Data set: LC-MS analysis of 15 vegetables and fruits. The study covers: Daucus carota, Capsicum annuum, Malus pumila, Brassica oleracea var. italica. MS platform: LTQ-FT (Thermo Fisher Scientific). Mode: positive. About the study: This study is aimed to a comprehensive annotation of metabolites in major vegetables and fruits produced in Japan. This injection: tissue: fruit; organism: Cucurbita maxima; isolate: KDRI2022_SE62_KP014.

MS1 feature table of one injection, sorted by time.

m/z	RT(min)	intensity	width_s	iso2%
568.332	104.21	7.2e3	49	-
514.443	104.21	6.7e3	38	-
605.241	104.26	3.1e4	16	-
556.333	104.26	8.8e3	50	-
450.272	104.26	8.6e3	102	-
466.269	104.26	8.4e3	53	-
558.307	104.26	7.6e3	49	-
396.260	104.26	6.0e3	67	-
672.529	104.32	1.4e4	16	-
524.308	104.32	1.1e4	121	-
526.314	104.32	9.1e3	36	-
470.263	104.32	5.9e3	26	-
680.489	104.32	5.9e3	26	-
576.343	104.32	4.8e3	31	-
602.505	104.32	3.8e3	34	-
390.251	104.32	3.4e3	23	-
498.289	104.37	1.1e4	150	-
452.395	104.37	9.5e3	26	-
486.292	104.37	9.3e3	52	-
492.309	104.37	8.6e3	20	-
434.276	104.37	7.9e3	73	-
640.400	104.37	6.0e3	29	-
695.501	104.40	8.6e3	57	-
598.348	104.40	8.2e3	50	-
564.886	104.40	5.4e3	44	-
420.259	104.44	8.1e3	132	-
1072.322	104.44	8.0e3	36	-
1013.320	104.44	7.2e3	15	-
380.227	104.44	5.7e3	111	-
432.260	104.44	4.9e3	16	-
568.547	104.48	2.4e4	17	-
628.507	104.48	1.6e4	17	-
482.294	104.48	1.5e4	107	-
508.312	104.48	1.0e4	41	-
676.595	104.48	8.2e3	38	-
578.357	104.48	7.8e3	33	-
632.351	104.48	5.9e3	19	-
256.264	104.52	3.9e4	21	-
959.690	104.52	1.2e4	17	-
846.069	104.52	9.4e3	75	-
510.293	104.52	9.3e3	17	-
1122.361	104.52	9.2e3	47	-
528.302	104.52	8.6e3	68	-
454.268	104.52	7.1e3	28	-
578.368	104.52	5.2e3	19	-
572.490	104.52	4.2e3	17	-
614.325	104.52	4.2e3	21	-
297.290	104.56	2.3e4	23	-
843.093	104.56	2.1e4	54	-
671.964	104.56	1.5e4	31	-
454.264	104.56	9.2e3	70	-
616.381	104.56	9.1e3	14	-
542.318	104.60	1.2e4	154	-
470.292	104.60	8.1e3	14	-
492.552	104.60	7.5e3	67	-
438.272	104.60	6.8e3	55	-
366.213	104.60	6.4e3	52	-
280.248	104.60	5.0e3	36	-
490.305	104.64	1.0e4	24	-
610.566	104.64	9.4e3	51	-
504.321	104.64	5.9e3	17	-
750.201	104.68	2.0e4	50	-
748.642	104.68	1.6e4	28	-
448.258	104.68	6.7e3	31	-
1014.313	104.68	4.3e3	21	-
612.645	104.72	1.9e4	24	-
959.673	104.72	1.6e4	26	-
964.813	104.72	1.3e4	47	-
841.114	104.72	9.4e3	14	-
611.601	104.72	7.9e3	36	-
478.297	104.72	7.4e3	21	-
594.348	104.72	6.3e3	17	-
396.262	104.72	6.3e3	21	-
371.102	104.75	2.6e4	29	-
962.244	104.75	1.7e4	54	-
903.283	104.75	1.3e4	12	-
615.791	104.75	1.3e4	79	-
690.389	104.75	1.1e4	21	-
538.317	104.75	9.4e3	26	-
1073.318	104.75	8.9e3	12	-
670.711	104.75	8.5e3	57	-
506.300	104.75	8.3e3	17	-
852.072	104.75	4.3e3	24	-
891.676	104.75	3.7e3	17	-
482.295	104.79	1.1e4	9	-
998.278	104.79	9.5e3	29	-
519.140	104.79	9.1e3	17	-
904.273	104.79	8.9e3	17	-
512.297	104.79	7.2e3	14	-
906.284	104.79	6.2e3	16	-
445.120	104.84	2.0e4	26	27
562.952	104.84	8.6e3	15	-
850.087	104.84	8.5e3	17	-
568.327	104.84	6.1e3	19	-
428.338	104.84	6.0e3	24	-
426.236	104.84	5.8e3	12	-
642.633	104.88	7.5e3	21	-
673.636	104.88	6.1e3	18	-
663.447	104.88	4.4e3	19	-
